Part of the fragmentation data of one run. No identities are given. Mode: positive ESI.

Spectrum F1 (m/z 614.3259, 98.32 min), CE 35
# Mass,Height
357.158,1.000
358.139,0.929
595.449,0.859
359.063,0.774
356.195,0.684
596.505,0.660
597.370,0.465
415.197,0.216
569.488,0.193
355.179,0.190
581.206,0.187
283.054,0.186
269.123,0.177
553.414,0.170
578.466,0.158
220.909,0.149
483.369,0.146
409.352,0.143
375.201,0.141
373.335,0.136
567.328,0.127
282.215,0.123
521.452,0.120
568.654,0.110
554.431,0.109
268.269,0.103
585.456,0.103
577.551,0.101

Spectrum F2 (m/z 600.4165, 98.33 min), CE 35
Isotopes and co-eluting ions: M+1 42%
# Mass,Height
583.476,1.000
582.526,0.949
365.306,0.406
415.171,0.353
255.192,0.309
347.267,0.278
564.735,0.220
381.280,0.207
567.566,0.202
360.422,0.199
273.234,0.191
270.177,0.181
411.365,0.175
549.534,0.160
565.622,0.154
237.270,0.148
439.520,0.144
285.279,0.142
293.327,0.127
279.205,0.126
265.285,0.125
349.203,0.121
542.921,0.117
263.194,0.110
513.471,0.110
539.163,0.107
382.189,0.106
233.163,0.105

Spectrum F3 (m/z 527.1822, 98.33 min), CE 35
# Mass,Height
509.396,1.000
327.288,0.637
508.589,0.314
495.317,0.132
467.473,0.115
481.450,0.063
491.481,0.060
453.466,0.051
477.325,0.047
449.484,0.046
398.375,0.044
223.130,0.042
325.181,0.042
328.261,0.041
283.145,0.037
482.707,0.037
365.237,0.037
239.177,0.036
485.494,0.036
510.547,0.034
469.390,0.034
439.321,0.033
351.272,0.031

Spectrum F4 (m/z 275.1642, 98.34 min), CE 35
# Mass,Height
204.038,1.000
257.209,0.064
205.183,0.056
175.161,0.040
229.237,0.032

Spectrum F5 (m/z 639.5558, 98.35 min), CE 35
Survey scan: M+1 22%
# Mass,Height
389.256,1.000
621.647,0.923
406.900,0.713
620.766,0.389
387.254,0.291
371.339,0.280
611.493,0.266
607.569,0.109
579.498,0.099
369.397,0.089
589.371,0.088
479.237,0.079
527.286,0.076
581.567,0.058
593.124,0.057
622.863,0.057
509.416,0.056
603.541,0.055
604.478,0.054
551.532,0.053
580.704,0.052
565.483,0.049
361.436,0.048
319.276,0.046
495.285,0.046
218.938,0.045
553.566,0.045
523.312,0.043

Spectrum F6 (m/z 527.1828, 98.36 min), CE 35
# Mass,Height
509.397,1.000
327.277,0.801
495.205,0.158
510.353,0.092
467.479,0.083
466.513,0.071
353.178,0.068
412.478,0.061
468.340,0.048
498.515,0.048
477.265,0.045
221.084,0.042
481.492,0.042
380.355,0.041
328.171,0.041
463.109,0.041
421.398,0.040
464.891,0.040
425.380,0.039
469.356,0.038
423.362,0.037
354.175,0.037
383.450,0.035
414.369,0.034
485.180,0.033
355.410,0.033
457.483,0.030

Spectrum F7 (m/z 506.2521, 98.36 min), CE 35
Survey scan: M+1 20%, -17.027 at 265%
# Mass,Height
487.417,1.000
488.478,0.848
447.418,0.349
448.503,0.270
277.248,0.243
445.423,0.186
469.370,0.165
461.410,0.147
335.191,0.128
293.190,0.126
295.282,0.122
417.489,0.122
375.087,0.112
464.327,0.111
449.819,0.109
396.702,0.109
462.436,0.104
367.271,0.100
418.248,0.099
490.288,0.096
363.282,0.094
405.261,0.093
389.228,0.092
456.293,0.092
237.074,0.087
470.913,0.083
253.010,0.082
365.330,0.080

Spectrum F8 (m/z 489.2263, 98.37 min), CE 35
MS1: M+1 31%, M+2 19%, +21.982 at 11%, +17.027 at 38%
# Mass,Height
383.170,1.000
402.084,0.887
471.467,0.635
293.099,0.568
384.169,0.486
369.261,0.414
472.385,0.411
229.118,0.410
401.105,0.377
429.462,0.226
294.106,0.211
370.378,0.202
247.166,0.184
203.149,0.153
430.368,0.146
209.149,0.140
207.141,0.139
230.136,0.130
445.492,0.125
473.397,0.125
215.008,0.115
265.068,0.114
209.970,0.104
341.242,0.100
431.314,0.097
357.168,0.093
453.329,0.092
233.150,0.088

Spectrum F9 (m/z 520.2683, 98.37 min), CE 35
# Mass,Height
489.307,1.000
501.391,0.251
488.654,0.248
502.494,0.153
459.256,0.092
293.070,0.076
369.116,0.076
461.533,0.074
383.145,0.061
483.328,0.054
277.297,0.052
484.405,0.048
462.473,0.048
209.009,0.044
347.330,0.042
478.353,0.042
445.650,0.041
261.098,0.039
271.180,0.033
491.154,0.033
184.011,0.032
405.327,0.031

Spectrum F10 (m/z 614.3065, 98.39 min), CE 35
# Mass,Height
357.113,1.000
358.070,0.920
356.307,0.739
597.307,0.645
595.514,0.583
596.466,0.507
359.139,0.455
355.207,0.365
269.123,0.277
567.583,0.201
283.242,0.185
221.070,0.171
267.096,0.169
569.481,0.165
270.031,0.161
223.147,0.143
568.732,0.134
579.790,0.132
267.961,0.128
581.421,0.126
578.460,0.121
483.391,0.121
367.135,0.104
409.350,0.103
577.306,0.100
405.345,0.095
484.891,0.093
564.133,0.091

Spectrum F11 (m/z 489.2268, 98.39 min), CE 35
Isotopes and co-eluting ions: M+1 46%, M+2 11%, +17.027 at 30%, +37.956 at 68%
# Mass,Height
383.237,1.000
402.089,0.892
293.102,0.864
384.257,0.617
471.410,0.602
229.047,0.463
472.417,0.437
369.212,0.405
401.215,0.364
247.122,0.337
429.439,0.258
431.307,0.229
370.135,0.211
230.135,0.173
265.186,0.170
294.117,0.169
207.110,0.168
209.119,0.148
263.118,0.135
191.114,0.128
157.175,0.125
185.147,0.112
432.254,0.111
367.003,0.107
266.085,0.104
231.165,0.102
232.976,0.100
248.177,0.086

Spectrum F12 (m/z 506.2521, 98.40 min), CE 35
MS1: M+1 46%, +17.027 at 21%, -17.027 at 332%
# Mass,Height
488.421,1.000
487.422,0.853
447.514,0.714
448.509,0.245
445.334,0.245
489.806,0.225
459.271,0.211
446.780,0.181
277.160,0.136
461.241,0.134
470.429,0.129
443.441,0.120
327.136,0.106
377.695,0.104
421.458,0.102
432.526,0.097
349.077,0.095
373.279,0.094
460.379,0.091
462.399,0.085
491.411,0.082
464.664,0.076
376.229,0.074
320.270,0.069
325.347,0.066
444.675,0.062
363.311,0.060
450.415,0.059

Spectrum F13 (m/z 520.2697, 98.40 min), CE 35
# Mass,Height
489.183,1.000
501.575,0.343
502.576,0.112
461.436,0.085
459.500,0.067
431.458,0.054
462.506,0.051
293.315,0.051
445.437,0.044
383.275,0.044
369.203,0.043
476.458,0.040
487.446,0.036
177.028,0.036
457.552,0.030

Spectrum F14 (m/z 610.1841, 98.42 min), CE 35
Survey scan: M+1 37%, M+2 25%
# Mass,Height
356.140,1.000
355.093,0.718
357.168,0.445
267.033,0.193
268.053,0.127
281.048,0.088
593.588,0.080
282.157,0.079
221.083,0.064
269.106,0.052
371.969,0.046
283.136,0.037
222.172,0.036
284.895,0.033
577.985,0.031
594.466,0.031

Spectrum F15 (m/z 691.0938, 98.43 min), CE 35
# Mass,Height
672.627,1.000
673.626,0.554
654.779,0.263
511.548,0.260
628.736,0.254
631.585,0.201
391.299,0.184
633.735,0.174
601.646,0.172
630.530,0.163
646.640,0.160
539.298,0.157
248.265,0.156
519.489,0.136
603.648,0.127
478.946,0.124
619.508,0.106
574.751,0.103
362.283,0.103
589.581,0.102
675.685,0.100
533.210,0.097
629.638,0.097
381.459,0.097
501.745,0.097
617.301,0.097
413.423,0.096
663.130,0.093

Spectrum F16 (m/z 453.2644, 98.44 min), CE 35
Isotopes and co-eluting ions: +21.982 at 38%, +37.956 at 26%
# Mass,Height
435.341,1.000
243.135,0.552
421.413,0.356
434.488,0.195
257.124,0.146
407.341,0.069
417.485,0.065
420.775,0.061
393.417,0.061
263.234,0.052
211.226,0.049
395.237,0.040
385.335,0.038
365.405,0.035
323.218,0.035
225.215,0.034
379.406,0.033
281.136,0.031

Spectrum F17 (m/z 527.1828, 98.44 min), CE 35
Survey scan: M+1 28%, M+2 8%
# Mass,Height
509.483,1.000
510.463,0.618
327.351,0.422
328.293,0.359
496.361,0.282
467.408,0.202
491.455,0.195
453.389,0.180
499.585,0.138
425.456,0.137
481.425,0.136
397.012,0.116
439.180,0.112
483.104,0.104
395.146,0.094
466.572,0.093
375.720,0.089
371.409,0.087
492.587,0.086
423.399,0.085
295.177,0.084
239.173,0.083
406.934,0.082
484.531,0.079
398.373,0.079
410.297,0.075
281.332,0.075
359.328,0.073

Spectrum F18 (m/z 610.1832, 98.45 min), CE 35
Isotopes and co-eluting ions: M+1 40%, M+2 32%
# Mass,Height
355.158,1.000
356.121,0.944
357.147,0.469
266.980,0.206
267.990,0.150
281.117,0.108
593.393,0.081
594.436,0.077
282.098,0.074
269.125,0.073
372.021,0.066
221.108,0.062
222.068,0.042
370.876,0.040
373.130,0.038
567.313,0.037
284.866,0.036
578.932,0.033

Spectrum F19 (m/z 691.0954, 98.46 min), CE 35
# Mass,Height
672.559,1.000
673.569,0.952
631.666,0.167
603.574,0.147
646.418,0.141
360.290,0.137
599.655,0.135
633.687,0.129
362.362,0.126
515.444,0.120
617.546,0.115
560.396,0.107
632.733,0.106
539.383,0.104
535.909,0.104
562.466,0.103
607.556,0.101
420.190,0.100
317.843,0.099
618.624,0.096
590.907,0.089
438.357,0.084
480.533,0.081
572.318,0.081
644.406,0.078
506.421,0.075
505.401,0.074
363.082,0.070

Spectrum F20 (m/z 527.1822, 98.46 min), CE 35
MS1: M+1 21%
# Mass,Height
510.495,1.000
509.430,0.763
327.281,0.475
328.275,0.260
467.398,0.239
478.188,0.172
496.304,0.166
439.335,0.150
359.272,0.133
341.213,0.125
295.239,0.119
469.336,0.116
457.560,0.115
309.221,0.104
453.175,0.102
499.538,0.100
308.261,0.098
396.716,0.096
275.286,0.089
379.326,0.088
481.336,0.088
411.399,0.083
464.685,0.083
368.364,0.082
450.186,0.081
197.151,0.080
492.703,0.079
485.404,0.078

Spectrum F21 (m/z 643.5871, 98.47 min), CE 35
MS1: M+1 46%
# Mass,Height
625.394,1.000
513.403,0.166
597.488,0.153
596.670,0.107
611.478,0.094
585.437,0.086
331.222,0.083
599.407,0.081
455.035,0.076
311.240,0.075
569.400,0.071
453.080,0.071
315.371,0.067
614.412,0.066
407.332,0.064
608.440,0.059
459.405,0.057
390.287,0.052
626.738,0.052
583.682,0.051
600.203,0.050
471.387,0.050
518.270,0.050
413.368,0.048
497.513,0.046
541.317,0.046
475.328,0.046
432.456,0.045

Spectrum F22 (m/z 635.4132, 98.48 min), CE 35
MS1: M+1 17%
# Mass,Height
616.724,1.000
493.466,0.963
617.534,0.959
409.434,0.514
494.507,0.323
575.587,0.185
425.330,0.110
602.809,0.105
589.396,0.104
557.118,0.081
573.464,0.078
408.808,0.075
577.558,0.073
578.502,0.065
463.385,0.063
445.419,0.061
533.203,0.060
598.907,0.059
618.580,0.057
378.414,0.054
561.574,0.053
574.450,0.053
521.571,0.044
385.329,0.043
351.324,0.043
576.436,0.042
423.321,0.041
591.547,0.040

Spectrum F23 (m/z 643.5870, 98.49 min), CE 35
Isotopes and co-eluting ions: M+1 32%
# Mass,Height
625.553,1.000
624.717,0.465
585.126,0.276
626.315,0.266
583.607,0.256
513.238,0.213
599.669,0.199
597.354,0.197
596.600,0.183
615.110,0.175
409.219,0.163
325.258,0.156
389.351,0.144
471.315,0.141
597.967,0.140
469.555,0.138
608.050,0.137
391.451,0.135
514.419,0.130
579.607,0.130
485.307,0.130
282.713,0.129
529.471,0.126
427.286,0.121
295.175,0.109
510.688,0.104
463.274,0.103
479.036,0.097

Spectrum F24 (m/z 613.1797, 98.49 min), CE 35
# Mass,Height
357.072,1.000
355.083,0.496
356.095,0.404
358.157,0.223
267.083,0.119
269.108,0.119
594.548,0.110
283.052,0.080
595.522,0.078
268.083,0.075
281.164,0.071
579.037,0.061
221.077,0.055
373.189,0.050
282.163,0.046
580.107,0.034
371.054,0.032
553.073,0.030

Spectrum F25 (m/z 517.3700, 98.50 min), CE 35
# Mass,Height
349.296,1.000
499.446,0.611
498.426,0.266
459.181,0.218
473.466,0.139
442.814,0.119
387.334,0.119
221.033,0.109
485.266,0.101
325.102,0.095
311.116,0.091
350.393,0.088
424.474,0.084
489.585,0.083
385.223,0.075
285.143,0.069
239.016,0.069
352.994,0.068
331.254,0.066
500.503,0.065
480.965,0.064
327.305,0.064
475.550,0.062
455.655,0.060
355.073,0.059
255.179,0.057
197.117,0.056
454.321,0.055

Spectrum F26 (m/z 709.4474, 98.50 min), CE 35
# Mass,Height
691.402,1.000
663.609,0.670
690.373,0.508
649.426,0.464
662.655,0.269
664.743,0.208
607.316,0.203
466.548,0.172
597.678,0.169
645.630,0.155
555.542,0.154
539.507,0.151
615.650,0.141
393.482,0.134
412.375,0.115
681.372,0.114
587.352,0.114
521.537,0.113
505.093,0.113
431.468,0.112
579.416,0.111
692.559,0.106
647.614,0.104
535.466,0.094
627.526,0.093
551.522,0.092
653.925,0.088
638.830,0.086

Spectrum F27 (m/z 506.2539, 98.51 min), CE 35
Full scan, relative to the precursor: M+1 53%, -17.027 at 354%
# Mass,Height
489.457,1.000
488.427,0.811
449.471,0.551
447.527,0.429
461.243,0.367
463.501,0.262
446.429,0.227
473.350,0.207
381.237,0.197
471.706,0.191
445.418,0.191
431.379,0.190
479.459,0.190
462.422,0.184
319.335,0.172
475.021,0.170
355.214,0.165
453.670,0.154
333.664,0.152
419.303,0.149
477.442,0.147
337.256,0.144
367.228,0.144
293.289,0.140
365.226,0.129
448.686,0.128
297.252,0.125
498.057,0.120

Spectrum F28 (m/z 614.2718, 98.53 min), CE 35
# Mass,Height
357.167,1.000
358.132,0.747
597.327,0.449
356.169,0.433
595.542,0.403
355.133,0.342
359.103,0.279
596.446,0.241
269.086,0.177
268.152,0.132
266.958,0.088
415.236,0.080
270.076,0.078
286.986,0.073
284.115,0.071
553.488,0.069
491.496,0.067
283.203,0.065
585.468,0.064
282.143,0.060
581.756,0.060
568.461,0.059
424.860,0.058
457.784,0.057
221.159,0.056
471.153,0.056
483.279,0.056
567.420,0.055

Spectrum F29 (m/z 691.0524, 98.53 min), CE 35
# Mass,Height
672.806,1.000
673.712,0.534
420.684,0.237
569.571,0.230
662.803,0.228
672.128,0.215
438.176,0.211
647.523,0.202
645.362,0.193
598.700,0.184
630.505,0.183
631.589,0.165
479.172,0.148
439.294,0.143
655.434,0.134
334.238,0.126
318.322,0.122
476.409,0.121
224.143,0.121
464.188,0.120
206.110,0.118
276.053,0.117
618.639,0.115
583.576,0.115
500.108,0.113
602.699,0.111
646.438,0.101
360.278,0.100

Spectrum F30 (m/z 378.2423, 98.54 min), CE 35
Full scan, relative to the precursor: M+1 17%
# Mass,Height
226.118,1.000
225.122,0.689
224.099,0.615
210.127,0.506
182.071,0.272
278.205,0.156
202.090,0.133
360.321,0.131
350.395,0.118
208.128,0.112
359.384,0.101
133.985,0.100
227.182,0.084
196.152,0.081
180.210,0.071
294.296,0.061
212.120,0.060
197.179,0.057
238.293,0.054
168.147,0.050
188.096,0.048
319.292,0.048
279.183,0.047
252.198,0.043
349.269,0.042
174.103,0.040
183.180,0.039

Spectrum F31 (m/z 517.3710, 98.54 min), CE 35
# Mass,Height
349.227,1.000
499.452,0.812
498.570,0.417
459.494,0.288
443.433,0.215
457.511,0.174
350.284,0.163
500.371,0.155
425.486,0.131
387.436,0.124
473.555,0.121
255.123,0.103
368.257,0.096
192.984,0.093
485.420,0.079
269.163,0.076
471.334,0.075
415.408,0.075
329.106,0.073
445.142,0.068
333.114,0.067
416.281,0.067
472.251,0.062
345.409,0.060
435.354,0.059
489.229,0.059
309.223,0.056
481.470,0.052

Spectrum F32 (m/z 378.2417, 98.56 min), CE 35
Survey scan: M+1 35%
# Mass,Height
226.133,1.000
224.095,0.758
225.117,0.691
210.064,0.539
182.140,0.292
350.321,0.148
278.252,0.132
359.340,0.110
212.113,0.103
360.422,0.096
208.204,0.094
252.157,0.083
180.060,0.082
202.145,0.076
227.192,0.075
349.350,0.061
197.135,0.061
294.201,0.060
134.125,0.059
279.191,0.056
336.360,0.054
183.152,0.047
238.246,0.046
308.263,0.046
319.285,0.045
188.172,0.043
211.100,0.041
174.057,0.036

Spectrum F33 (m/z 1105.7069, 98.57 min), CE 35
# Mass,Height
594.786,1.000
987.499,0.942
786.979,0.687
1061.114,0.631
1087.810,0.579
685.569,0.572
423.683,0.540
923.862,0.498
459.275,0.462
1087.093,0.462
711.823,0.455
916.436,0.450
991.187,0.434
848.621,0.418
833.540,0.409
844.295,0.378
593.531,0.378
1077.481,0.370
1030.214,0.368
1043.900,0.352
1073.312,0.350
1060.047,0.346
1037.061,0.320
877.684,0.309
1057.085,0.301
931.804,0.298
913.598,0.291
627.573,0.289

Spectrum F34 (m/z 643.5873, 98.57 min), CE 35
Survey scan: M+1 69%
# Mass,Height
627.285,1.000
626.472,0.635
625.543,0.427
585.604,0.133
514.345,0.100
446.388,0.086
597.646,0.085
600.334,0.082
583.383,0.078
598.400,0.075
459.224,0.072
609.431,0.072
515.618,0.069
612.087,0.066
408.272,0.065
513.428,0.063
584.461,0.063
433.918,0.061
307.269,0.060
599.397,0.059
265.208,0.058
504.687,0.057
447.339,0.057
586.454,0.056
409.143,0.056
490.250,0.053
386.459,0.050
309.246,0.049

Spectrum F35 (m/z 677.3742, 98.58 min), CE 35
# Mass,Height
659.475,1.000
658.537,0.896
618.625,0.214
631.311,0.160
617.427,0.158
619.535,0.146
503.425,0.132
616.032,0.128
641.498,0.120
463.275,0.119
633.689,0.118
648.467,0.101
660.817,0.098
331.409,0.089
495.372,0.084
517.418,0.083
583.272,0.081
530.513,0.080
614.762,0.079
529.434,0.078
289.225,0.078
602.970,0.076
489.706,0.075
459.877,0.074
506.442,0.073
607.911,0.070
596.661,0.068
422.727,0.067

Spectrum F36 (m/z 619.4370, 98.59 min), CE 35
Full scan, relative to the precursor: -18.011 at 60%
# Mass,Height
601.402,1.000
600.477,0.689
409.314,0.656
559.328,0.453
561.489,0.417
505.415,0.349
447.328,0.236
560.423,0.230
427.465,0.198
575.338,0.194
506.393,0.175
545.319,0.174
543.440,0.162
602.461,0.161
587.495,0.141
583.627,0.132
489.415,0.131
331.171,0.121
582.647,0.113
503.376,0.112
562.618,0.107
448.348,0.107
411.216,0.103
267.221,0.096
367.360,0.095
574.600,0.094
221.189,0.092
473.362,0.088

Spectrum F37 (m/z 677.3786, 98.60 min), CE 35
# Mass,Height
659.578,1.000
658.643,0.582
619.612,0.128
618.518,0.080
631.631,0.075
557.325,0.070
407.303,0.068
589.474,0.066
640.601,0.066
505.319,0.060
623.819,0.056
641.514,0.055
389.838,0.053
444.217,0.052
597.559,0.052
617.650,0.051
616.581,0.051
632.991,0.048
347.383,0.046
642.592,0.043
449.285,0.043
318.284,0.042
337.232,0.042
465.448,0.042
501.379,0.041
316.261,0.041
393.371,0.041
634.480,0.039

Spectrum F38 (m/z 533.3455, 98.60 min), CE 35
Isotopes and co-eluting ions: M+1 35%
# Mass,Height
515.532,1.000
514.758,0.640
475.501,0.492
489.218,0.317
403.254,0.197
473.485,0.181
459.415,0.165
455.281,0.160
496.684,0.158
504.591,0.152
486.519,0.146
474.779,0.133
487.452,0.126
445.341,0.123
499.370,0.119
497.583,0.118
235.269,0.115
375.360,0.115
399.243,0.114
347.407,0.109
433.311,0.107
349.388,0.104
313.388,0.103
443.285,0.100
255.188,0.099
419.443,0.095
345.193,0.094
385.238,0.089

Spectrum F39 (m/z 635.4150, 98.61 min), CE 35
# Mass,Height
617.493,1.000
616.512,0.831
493.540,0.669
409.424,0.401
494.421,0.221
575.700,0.111
589.527,0.077
588.552,0.077
577.519,0.072
425.277,0.071
618.683,0.068
599.736,0.067
505.276,0.065
535.307,0.058
463.465,0.055
603.631,0.053
561.265,0.052
576.698,0.049
547.625,0.045
405.401,0.044
574.548,0.044
591.454,0.042
287.202,0.039
447.259,0.038
475.450,0.034
357.327,0.034
546.442,0.034
459.381,0.034

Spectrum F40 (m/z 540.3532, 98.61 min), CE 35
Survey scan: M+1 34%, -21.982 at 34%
# Mass,Height
408.453,1.000
268.202,0.370
522.433,0.232
327.187,0.136
509.378,0.099
521.289,0.064
523.414,0.043
480.510,0.042

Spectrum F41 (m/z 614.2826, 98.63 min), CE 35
# Mass,Height
357.112,1.000
358.144,0.786
356.209,0.707
596.642,0.653
595.426,0.618
597.509,0.417
359.161,0.388
355.110,0.369
269.189,0.267
553.501,0.169
567.546,0.161
282.753,0.153
267.090,0.121
268.144,0.114
415.240,0.104
509.266,0.101
373.360,0.100
270.076,0.087
539.319,0.082
371.273,0.081
581.218,0.080
481.408,0.074
221.147,0.070
467.302,0.069
397.280,0.068
578.664,0.066
222.060,0.065
555.399,0.065

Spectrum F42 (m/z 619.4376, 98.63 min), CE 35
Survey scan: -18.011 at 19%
# Mass,Height
601.510,1.000
600.532,0.467
409.366,0.436
559.475,0.298
389.311,0.246
447.279,0.211
561.391,0.184
573.596,0.140
587.566,0.137
583.506,0.136
443.483,0.122
545.649,0.121
543.510,0.118
575.710,0.117
505.088,0.115
505.739,0.108
327.276,0.107
602.978,0.095
586.408,0.094
371.323,0.087
437.244,0.086
429.262,0.086
331.318,0.086
489.217,0.086
582.648,0.083
433.402,0.079
531.607,0.074
521.247,0.073

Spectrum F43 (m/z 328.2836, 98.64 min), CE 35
# Mass,Height
310.302,1.000
282.268,0.270
228.232,0.078
300.372,0.072
250.281,0.068
129.077,0.058
270.294,0.057
249.190,0.050
292.234,0.049
299.294,0.048
145.003,0.047
214.134,0.043
141.079,0.038
258.242,0.036
108.926,0.034
227.184,0.034
284.251,0.031
213.239,0.030

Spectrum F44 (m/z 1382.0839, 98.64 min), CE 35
# Mass,Height
1347.222,1.000
1087.416,0.874
792.847,0.778
1117.415,0.524
737.903,0.505
1129.043,0.490
761.031,0.443
1043.300,0.410
1104.994,0.396
1367.593,0.348
1216.471,0.267
1349.706,0.236
1335.439,0.157
1157.065,0.141

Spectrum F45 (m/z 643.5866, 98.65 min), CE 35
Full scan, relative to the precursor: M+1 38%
# Mass,Height
627.552,1.000
625.907,0.582
626.858,0.510
459.332,0.144
585.586,0.094
514.434,0.088
583.018,0.068
609.332,0.065
584.694,0.061
597.903,0.061
598.765,0.059
532.417,0.058
283.170,0.057
413.283,0.054
558.665,0.051
265.081,0.051
403.376,0.050
485.707,0.046
600.591,0.046
577.396,0.046
331.283,0.045
462.302,0.045
583.654,0.043
446.376,0.042
488.361,0.042
608.685,0.041
616.423,0.041
309.031,0.039

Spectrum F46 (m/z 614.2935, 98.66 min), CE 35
# Mass,Height
357.053,1.000
358.153,0.942
356.083,0.713
597.294,0.417
595.365,0.415
359.168,0.397
355.077,0.344
596.409,0.279
282.160,0.142
266.999,0.125
281.055,0.116
269.021,0.107
567.582,0.103
553.479,0.082
251.139,0.081
283.225,0.079
598.374,0.079
221.106,0.078
577.677,0.072
267.967,0.070
417.254,0.068
581.081,0.066
485.314,0.065
555.672,0.065
582.168,0.064
415.186,0.064
433.255,0.064
467.085,0.063

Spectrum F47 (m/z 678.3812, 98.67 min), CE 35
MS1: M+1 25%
# Mass,Height
659.454,1.000
660.478,0.666
642.525,0.130
507.334,0.111
617.569,0.101
512.531,0.100
631.659,0.100
632.621,0.098
635.631,0.087
449.487,0.079
428.350,0.075
491.375,0.073
619.557,0.071
620.477,0.064
624.447,0.062
403.107,0.060
613.364,0.058
549.447,0.058
466.414,0.057
649.135,0.056
531.442,0.055
350.100,0.053
462.825,0.053
633.730,0.053
354.280,0.053
429.410,0.053
618.482,0.051
346.142,0.049

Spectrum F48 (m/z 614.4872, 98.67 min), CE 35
# Mass,Height
596.722,1.000
597.512,0.954
357.172,0.902
359.182,0.555
595.438,0.528
358.207,0.341
356.245,0.300
355.243,0.137
271.102,0.123
415.298,0.122
579.332,0.116
269.192,0.112
223.153,0.111
567.632,0.106
286.934,0.103
520.872,0.088
371.320,0.088
582.875,0.081
568.486,0.078
346.969,0.077
266.823,0.076
467.270,0.072
461.388,0.072
581.816,0.071
372.912,0.070
586.274,0.068
488.477,0.062
581.043,0.062

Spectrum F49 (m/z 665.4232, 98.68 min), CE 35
# Mass,Height
608.381,1.000
647.542,0.691
646.677,0.610
552.476,0.353
551.484,0.174
609.468,0.156
389.458,0.124
636.614,0.117
604.573,0.109
605.713,0.101
594.800,0.101
533.166,0.099
603.903,0.098
607.364,0.098
473.313,0.097
529.289,0.090
567.504,0.088
476.531,0.085
632.655,0.084
596.405,0.082
621.797,0.082
648.613,0.078
534.364,0.076
410.761,0.075
553.332,0.074
475.507,0.069
492.419,0.069
459.396,0.067

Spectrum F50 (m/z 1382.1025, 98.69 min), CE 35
# Mass,Height
1338.711,1.000
1363.450,0.574
724.994,0.570
1065.058,0.568
996.154,0.562
831.615,0.483
737.742,0.367
1353.654,0.350
1150.883,0.347
1362.125,0.268
987.414,0.207
969.704,0.203
1205.227,0.158

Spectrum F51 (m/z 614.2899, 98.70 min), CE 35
# Mass,Height
357.185,1.000
597.472,0.624
358.126,0.615
356.145,0.561
596.491,0.469
595.452,0.334
355.137,0.331
359.148,0.317
415.333,0.195
269.122,0.158
268.094,0.151
270.118,0.120
271.150,0.095
483.380,0.091
567.427,0.088
564.117,0.085
570.259,0.083
553.445,0.081
281.007,0.076
266.829,0.075
568.439,0.075
283.101,0.072
411.140,0.070
425.449,0.069
585.457,0.068
223.117,0.067
467.378,0.066
582.214,0.066

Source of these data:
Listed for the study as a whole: Petroselinum crispum, blank sample
Mass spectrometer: LTQ-FT (Thermo Fisher Scientific)
This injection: treatment: cultivation shelf grown; organism: Petroselinum crispum; tissue: root
Project: LC-MS analysis of parsley
